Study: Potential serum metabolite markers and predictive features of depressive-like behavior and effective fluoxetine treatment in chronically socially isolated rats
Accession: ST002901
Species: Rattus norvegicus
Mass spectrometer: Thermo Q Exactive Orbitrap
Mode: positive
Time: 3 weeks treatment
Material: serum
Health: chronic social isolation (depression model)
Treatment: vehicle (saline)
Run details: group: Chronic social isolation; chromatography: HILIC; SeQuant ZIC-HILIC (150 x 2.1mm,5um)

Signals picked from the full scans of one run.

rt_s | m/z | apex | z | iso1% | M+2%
1909 | 72.0808 | 1.3e5 | - | - | -
1909 | 129.1384 | 3.7e4 | - | - | -
1909 | 100.0791 | 2.4e4 | - | - | -
1909 | 124.0886 | 2.1e4 | - | - | -
1913 | 60.0446 | 4.6e5 | - | - | -
1913 | 83.0568 | 1.6e5 | - | - | -
1913 | 83.0802 | 3.4e4 | - | - | -
1916 | 144.9760 | 2.1e4 | - | - | -
1920 | 146.9801 | 1.2e6 | - | - | -
1920 | 342.3359 | 5.4e5 | 1 | 23 | 3
1920 | 370.3671 | 3.1e5 | 1 | 23 | -
1920 | 366.3358 | 2.9e5 | 1 | 25 | -
1920 | 390.3358 | 1.6e5 | 1 | 28 | -
1920 | 368.3515 | 1.2e5 | 1 | 27 | -
1920 | 83.0682 | 7.2e4 | - | - | -
1920 | 103.9550 | 7.0e4 | - | - | -
1927 | 76.0393 | 2.9e4 | - | - | -
1931 | 130.0861 | 4.1e5 | - | - | -
1934 | 83.0692 | 5.9e4 | - | - | -
1938 | 60.0446 | 4.6e5 | - | - | -
1938 | 84.0573 | 4.5e5 | - | - | -
1938 | 105.0424 | 3.2e5 | - | - | -
1941 | 105.9532 | 3.3e4 | - | - | -
1945 | 133.0632 | 2.2e4 | - | - | -
1955 | 74.0964 | 2.5e5 | - | - | -
1959 | 146.9801 | 1.1e6 | - | - | -
1959 | 84.0573 | 3.8e5 | - | - | -
1963 | 104.1068 | 9.1e5 | - | - | -
1963 | 83.0403 | 3.4e4 | - | - | -
1970 | 118.0861 | 6.0e5 | - | - | -
1970 | 76.0393 | 3.5e4 | - | - | -
